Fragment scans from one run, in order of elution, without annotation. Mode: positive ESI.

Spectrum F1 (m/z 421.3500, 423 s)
strong (>30%): 133.0870 239.1462 421.3562
medium (5-30%): 89.0595 109.0900 171.1382 177.1070 221.1424 240.1485 386.3504

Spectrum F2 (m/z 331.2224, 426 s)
strong (>30%): 313.2757 331.2234
medium (5-30%): 97.1016 109.1036 239.2375 314.2745
weak (<5%): 81.0691 95.0873 221.2225 329.1921

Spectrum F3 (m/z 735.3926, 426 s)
strong (>30%): 735.3917
medium (5-30%): 615.4429
weak (<5%): 143.0045 283.1249 334.1566 616.4379 634.4573 635.4726 655.4928 733.4902

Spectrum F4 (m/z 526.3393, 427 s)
strong (>30%): 133.0824 177.1102 526.3361
medium (5-30%): 89.0602 123.1229 221.1378 285.2779 323.2470 377.2145 510.3701

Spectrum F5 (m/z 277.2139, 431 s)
strong (>30%): 277.2131
medium (5-30%): 135.0828 138.0568 166.0884
weak (<5%): 221.1441 235.1849 241.1471 261.2176

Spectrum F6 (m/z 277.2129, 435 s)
strong (>30%): 135.0825 243.2105 261.2205 277.2101
medium (5-30%): 91.0532 149.1017 151.1406 175.1552 177.1633 253.9949

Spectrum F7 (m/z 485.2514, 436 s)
strong (>30%): 485.2515
medium (5-30%): 89.0555 111.1152 195.1227 225.2191 295.2646 405.3538 483.3541
weak (<5%): 133.0864 201.0836

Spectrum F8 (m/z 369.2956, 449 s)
strong (>30%): 367.2803 369.3008
medium (5-30%): 81.0712 205.0167 217.1969 259.1852 324.3259 326.0238 352.2855 367.1674

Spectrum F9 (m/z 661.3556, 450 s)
strong (>30%): 661.3558
medium (5-30%): 541.4077
weak (<5%): 239.0842 287.1447 309.1181 335.2545 345.2255 542.4095 581.4590 659.4510

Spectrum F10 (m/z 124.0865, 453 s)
strong (>30%): 124.0864
medium (5-30%): 107.0872 121.9645

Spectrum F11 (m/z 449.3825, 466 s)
strong (>30%): 239.1479 449.3784
medium (5-30%): 86.0937 134.0913 177.1117 178.1133 179.1176 211.1129 447.3012 447.3365

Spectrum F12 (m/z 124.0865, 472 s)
strong (>30%): 124.0857
medium (5-30%): 123.9644 124.0380
weak (<5%): 123.1097

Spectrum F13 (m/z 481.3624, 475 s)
strong (>30%): 481.3654
medium (5-30%): 98.9816 135.1165 152.1475 191.1768 253.2247 463.3987 479.3452
weak (<5%): 121.0671 133.0915

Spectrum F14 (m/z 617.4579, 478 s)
strong (>30%): 617.4605
weak (<5%): 166.1255 280.2603 301.1803 315.1531 317.1747 319.1854 389.2484 402.1632 615.4266

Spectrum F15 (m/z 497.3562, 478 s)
strong (>30%): 124.0883 495.3464
medium (5-30%): 175.0673 195.0969 239.1706 242.2917 381.2803 439.3108 494.5606 495.3872

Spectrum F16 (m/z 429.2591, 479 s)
strong (>30%): 429.2588
medium (5-30%): 151.1114 153.0956 213.1651 253.1911 324.3216 354.9824 411.3567 427.3379
weak (<5%): 151.1458

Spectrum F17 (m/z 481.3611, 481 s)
strong (>30%): 481.3629
medium (5-30%): 85.0288 137.0982 209.0714 239.1471 463.3963 464.3994 479.2619 479.3376 479.3723

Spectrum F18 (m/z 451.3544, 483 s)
strong (>30%): 187.1540 391.3365 451.3511
medium (5-30%): 95.0837 133.1025 177.1651 201.1651 253.1950 261.1905 341.2562

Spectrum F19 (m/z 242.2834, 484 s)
strong (>30%): 242.2807
weak (<5%): 215.1916

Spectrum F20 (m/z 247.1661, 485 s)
strong (>30%): 124.0867 247.1635
medium (5-30%): 166.1143 189.1089 211.1484
weak (<5%): 125.0851

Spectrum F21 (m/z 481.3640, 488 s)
strong (>30%): 481.3607
medium (5-30%): 115.0824 115.1090 117.0921 167.1445 173.1528 191.1122 209.1200 227.1343 479.3447

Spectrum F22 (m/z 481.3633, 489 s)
strong (>30%): 481.3624
medium (5-30%): 162.1299 209.2033 226.2175 343.1416 359.3014 397.2008 444.1140 463.4384 479.3415

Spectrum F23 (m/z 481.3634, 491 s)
strong (>30%): 481.3625
medium (5-30%): 165.1111 259.2386 263.2755 465.3602 479.3478
weak (<5%): 155.1053 227.1250 435.3408 478.3629

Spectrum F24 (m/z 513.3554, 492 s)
strong (>30%): 83.0491 123.0429 257.2453 297.2198 298.2197 339.2344 340.2292 494.4637 511.3410
medium (5-30%): 237.1112

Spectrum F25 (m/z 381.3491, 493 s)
strong (>30%): 93.0674 95.0874 117.0681 123.1190 163.0737 179.1478 193.0751 199.1570 291.2685 379.2924

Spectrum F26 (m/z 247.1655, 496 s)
strong (>30%): 124.0867 247.1691
medium (5-30%): 149.0911 165.1219
weak (<5%): 215.9287

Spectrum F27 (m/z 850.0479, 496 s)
strong (>30%): 808.0009
medium (5-30%): 87.0519 379.2605 481.9983 563.9747 595.0220 675.9828 809.0062 809.9986 850.0535

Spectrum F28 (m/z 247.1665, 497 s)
strong (>30%): 124.0879 247.1636
medium (5-30%): 125.0864

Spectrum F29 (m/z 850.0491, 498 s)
strong (>30%): 808.0088 850.0541
medium (5-30%): 175.1334 227.9232 287.9977 319.9398 320.9217 443.2829 675.9878 809.0067

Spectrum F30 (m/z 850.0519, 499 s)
strong (>30%): 808.0005
medium (5-30%): 227.9165 229.9352 236.9545 246.9188 543.9617 675.9869 809.0057 847.5774 847.6345

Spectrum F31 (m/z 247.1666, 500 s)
strong (>30%): 124.0854 247.1633
medium (5-30%): 125.0921 188.1445 206.1423

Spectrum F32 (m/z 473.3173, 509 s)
strong (>30%): 249.0653 305.1344 307.2772 361.1935 417.2470 471.3455
medium (5-30%): 156.1146 175.1203 228.1876 418.2595

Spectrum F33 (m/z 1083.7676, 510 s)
strong (>30%): 1083.7800
weak (<5%): 117.0886 134.0846 175.1328 445.3645 672.4106 737.5179 953.6909 1079.8447 1081.7510

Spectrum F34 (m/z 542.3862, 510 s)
strong (>30%): 115.1101 117.0900 173.1551 231.1943
medium (5-30%): 81.0304 175.1329 249.2069 255.1620 371.2369 427.3015

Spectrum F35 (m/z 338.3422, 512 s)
strong (>30%): 338.3372
medium (5-30%): 97.0984 100.0743 109.1018 114.0939 165.1667 186.1603 219.0934 284.2929 321.3105

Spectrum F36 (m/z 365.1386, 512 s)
strong (>30%): 365.1425
medium (5-30%): 99.1115 203.0445 267.1135 347.3263 363.2210

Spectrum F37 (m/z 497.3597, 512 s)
strong (>30%): 149.0587 195.1364 249.1371 495.3098 495.3603 497.3642
medium (5-30%): 83.0478 164.0785 221.1963 268.2677

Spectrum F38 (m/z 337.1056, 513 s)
strong (>30%): 95.0835 97.1017 177.1591 184.1761 193.1938 195.1267 255.1462 271.2499 295.2234 319.1870

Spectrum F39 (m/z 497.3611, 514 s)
strong (>30%): 495.3079 497.3557
medium (5-30%): 117.0901 121.0676 193.1241 331.2279 355.2703 495.3710 495.3843 495.4810

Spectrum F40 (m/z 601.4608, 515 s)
strong (>30%): 601.4557
medium (5-30%): 124.0854 175.1343 189.1595 201.1074 295.2686 345.1918 345.2194 359.2199 359.2654

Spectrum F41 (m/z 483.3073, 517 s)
strong (>30%): 483.3055
medium (5-30%): 201.1466 481.3875
weak (<5%): 109.1026 133.0868 175.1348 207.1431 422.3696 481.2316 481.2591

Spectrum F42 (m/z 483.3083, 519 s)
strong (>30%): 483.3064
weak (<5%): 91.0540 141.0960 169.1283 186.0790 201.1427 221.2286 362.3388 480.5265 481.5247

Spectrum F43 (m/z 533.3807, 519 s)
strong (>30%): 533.3833
medium (5-30%): 171.1181 241.2261 254.2443 271.1238 277.1790 280.1748 296.2533 304.9721 531.3906

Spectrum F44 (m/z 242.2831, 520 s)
strong (>30%): 242.2831
medium (5-30%): 130.9659

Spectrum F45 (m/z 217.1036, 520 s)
strong (>30%): 217.1040
medium (5-30%): 215.0046

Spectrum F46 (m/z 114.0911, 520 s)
strong (>30%): 114.0903
weak (<5%): 114.2887

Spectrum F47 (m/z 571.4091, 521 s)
strong (>30%): 115.1110 117.0906 173.1537
medium (5-30%): 174.1554 175.1348 231.1968 233.1746 243.1733 371.2381 427.3000

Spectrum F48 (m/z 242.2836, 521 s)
strong (>30%): 242.2850
medium (5-30%): 199.1400

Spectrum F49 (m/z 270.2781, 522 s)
strong (>30%): 270.2780
medium (5-30%): 235.2018

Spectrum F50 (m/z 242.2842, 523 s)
strong (>30%): 242.2812
medium (5-30%): 113.0580 200.1957 206.1998
weak (<5%): 199.1441

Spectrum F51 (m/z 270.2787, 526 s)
strong (>30%): 270.2754
weak (<5%): 95.0856 173.1269

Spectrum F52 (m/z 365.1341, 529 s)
strong (>30%): 284.2955 365.1292
medium (5-30%): 207.1010 225.1459 243.0969 285.2894 289.2847 318.2442 335.2815 363.2174

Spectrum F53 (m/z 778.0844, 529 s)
strong (>30%): 693.9882
medium (5-30%): 117.0897 175.1285 177.1051 246.9244 541.9550 561.9616 694.9829 736.0313 778.0784

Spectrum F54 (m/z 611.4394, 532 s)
strong (>30%): 97.0675 115.1106 173.1539 191.1096 231.1938 233.1757 243.1717 249.2033 289.2398 609.4454

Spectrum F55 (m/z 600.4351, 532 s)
strong (>30%): 115.1107 117.0906 173.1541 175.1327 233.1726
medium (5-30%): 174.1570 231.1936 243.1750 289.2399 291.2173

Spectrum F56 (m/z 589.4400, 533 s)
strong (>30%): 115.1120 117.0910 173.1536 175.1327 233.1748
medium (5-30%): 115.0755 174.1563 176.1359 291.2169 349.2606

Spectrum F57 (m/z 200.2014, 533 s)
strong (>30%): 200.2032
medium (5-30%): 169.0419 175.0934 179.0098 183.1011

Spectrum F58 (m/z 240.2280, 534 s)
strong (>30%): 240.2290
medium (5-30%): 121.1071 163.0775 164.0785 183.1690

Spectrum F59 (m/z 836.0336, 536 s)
strong (>30%): 808.0023 836.0287
medium (5-30%): 101.0973 115.1104 151.0979 173.1541 227.9261 291.2132 429.2828 655.9796

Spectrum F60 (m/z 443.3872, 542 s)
strong (>30%): 93.0727 97.0649 107.0914 121.1047 161.1320 177.1678 247.1960 259.2474 426.3925 441.3679

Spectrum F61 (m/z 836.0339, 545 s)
strong (>30%): 117.0912 173.1505 175.1312 183.1051 233.1762 291.2080 545.3619 675.9839 808.0032 836.0388

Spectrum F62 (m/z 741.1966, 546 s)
strong (>30%): 299.0609 300.0630 503.1098
medium (5-30%): 239.0931 301.0583 355.0721 359.0266 415.0417 429.0836 504.1087

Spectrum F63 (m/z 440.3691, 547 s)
strong (>30%): 124.1180 367.3329 440.3650
medium (5-30%): 87.0429 97.0672 99.0409 127.0998 200.1228 407.3314 425.3549

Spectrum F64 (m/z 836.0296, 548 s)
strong (>30%): 117.0909 173.1537 175.1352 233.1771 808.0181 836.0325
medium (5-30%): 87.0411 309.1458 655.9939 675.9760

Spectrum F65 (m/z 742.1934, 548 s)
strong (>30%): 299.0613 300.0598 327.2941 344.9934 355.0693 359.0262 429.0846 483.3701 504.1115 739.5857

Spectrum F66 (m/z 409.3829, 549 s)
strong (>30%): 123.1190 409.3782
medium (5-30%): 97.1021 101.0979 124.0871 137.1372 147.0645 161.1310 231.2135 257.2268

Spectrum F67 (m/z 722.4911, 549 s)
strong (>30%): 439.2014 495.2660 663.4540 664.4500
medium (5-30%): 327.0765 383.1404 551.3297 607.3856 608.3849 665.4702

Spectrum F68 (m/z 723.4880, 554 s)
strong (>30%): 439.2052 495.2654 551.3253 663.4524 664.4568
medium (5-30%): 383.1476 496.2697 552.3327 607.3921 608.3986

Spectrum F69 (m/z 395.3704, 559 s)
strong (>30%): 221.2357 395.3684
medium (5-30%): 119.0849 127.0732 131.0820 175.0965 201.1595 216.1768 255.2141 357.2414

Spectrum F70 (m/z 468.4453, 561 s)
strong (>30%): 226.2143 244.2288
medium (5-30%): 89.0615 95.0873 227.2179 240.2261 254.2461 258.0415 263.1968 273.2566

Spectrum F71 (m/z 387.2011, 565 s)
strong (>30%): 385.3471 387.2021
medium (5-30%): 149.1295 174.9962 183.1003 197.1521 325.2011 339.3476 341.1889 351.2525

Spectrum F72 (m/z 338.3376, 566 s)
strong (>30%): 93.0755 142.1195 156.1424 321.2292 321.3178 336.2003

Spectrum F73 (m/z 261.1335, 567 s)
strong (>30%): 261.1322
medium (5-30%): 153.0879 183.0970

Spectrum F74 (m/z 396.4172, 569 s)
strong (>30%): 187.1466 195.1175 299.1616 396.4126
medium (5-30%): 83.0870 141.1527 144.1361 369.0680 377.3820 394.2221

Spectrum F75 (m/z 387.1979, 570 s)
strong (>30%): 385.2578 387.2007
medium (5-30%): 111.0387 123.0777 157.0888 174.9850 241.1057 269.1378 339.3520 371.2230

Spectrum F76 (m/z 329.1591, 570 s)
strong (>30%): 101.0586 128.1188 165.1581 182.1097 197.1288 241.0309 251.1645 283.1529 309.1853 311.1633

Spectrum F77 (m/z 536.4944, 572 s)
strong (>30%): 264.2690 282.2776 518.4936
medium (5-30%): 87.0449 252.2695 299.3013 381.8032 506.4889 519.4916 536.5005

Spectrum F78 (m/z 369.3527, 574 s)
strong (>30%): 161.1362 215.1805 267.0063 287.2773 369.3574
medium (5-30%): 191.0836 193.1928 203.1746 243.0175 259.2351

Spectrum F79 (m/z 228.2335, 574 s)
strong (>30%): 228.2343
medium (5-30%): 125.0969 127.1048 151.1108 167.1461 167.1816 181.1048 209.1583
weak (<5%): 211.1833

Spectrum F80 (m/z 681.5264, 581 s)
strong (>30%): 681.5262
medium (5-30%): 167.0968 237.1503 269.0404 338.1106 597.9446 625.3715 678.4349 679.4433 679.5495

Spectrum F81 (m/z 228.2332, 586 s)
strong (>30%): 228.2342
medium (5-30%): 111.0824 149.0904 167.1490 209.1518

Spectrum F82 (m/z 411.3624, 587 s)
strong (>30%): 411.3656
medium (5-30%): 121.1047 139.0729 191.1874 199.1422 229.1978 285.0486 350.3381 395.2946 409.2242

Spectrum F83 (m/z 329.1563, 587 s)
strong (>30%): 329.1531
medium (5-30%): 187.1504 251.1279 251.1551 255.1244 263.9469 283.1569
weak (<5%): 225.1072

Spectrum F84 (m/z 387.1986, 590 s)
strong (>30%): 387.2001
medium (5-30%): 101.0562 179.0293 243.0514 248.9434 303.1260 328.9979 341.1943 371.0761 385.2459

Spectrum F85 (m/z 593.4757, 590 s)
strong (>30%): 593.4758
medium (5-30%): 132.0703 177.1500 261.2540 266.1125 284.2960 312.3272 371.1076 452.2300 552.9849

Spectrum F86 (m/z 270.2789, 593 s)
strong (>30%): 270.2756
medium (5-30%): 192.1089 199.0958 223.2038 253.1471 253.2261 254.2498

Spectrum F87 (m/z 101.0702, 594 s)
strong (>30%): 101.0714
medium (5-30%): 79.9927

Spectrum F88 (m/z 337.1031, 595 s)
strong (>30%): 337.1011
medium (5-30%): 107.9664 112.8987 201.8577 242.8453 279.1512 299.1725 308.9101 335.1681 335.2359

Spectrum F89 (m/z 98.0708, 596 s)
strong (>30%): 80.9360 90.9310

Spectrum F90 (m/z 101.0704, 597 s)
strong (>30%): 101.0715
medium (5-30%): 89.0013

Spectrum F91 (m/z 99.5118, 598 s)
strong (>30%): 87.0049 90.9427
medium (5-30%): 86.9377

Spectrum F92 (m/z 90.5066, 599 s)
strong (>30%): 84.9450 87.0004 87.9983 89.0003

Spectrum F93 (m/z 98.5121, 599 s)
strong (>30%): 87.0034
medium (5-30%): 77.9963 90.9460 92.9484 93.9602 96.0095 97.0083

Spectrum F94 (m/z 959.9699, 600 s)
strong (>30%): 959.9614
weak (<5%): 97.1023 107.0853 111.0663 186.8923 202.8923 391.0016 430.0963 656.0919 682.9504

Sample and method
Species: Homo sapiens
Instrument: maXis
Preparation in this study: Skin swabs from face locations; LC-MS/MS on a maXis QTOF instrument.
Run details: treatment: Colgate facial cleanser; material: facial skin swab; time: day 1, 24 hours after first use
Project: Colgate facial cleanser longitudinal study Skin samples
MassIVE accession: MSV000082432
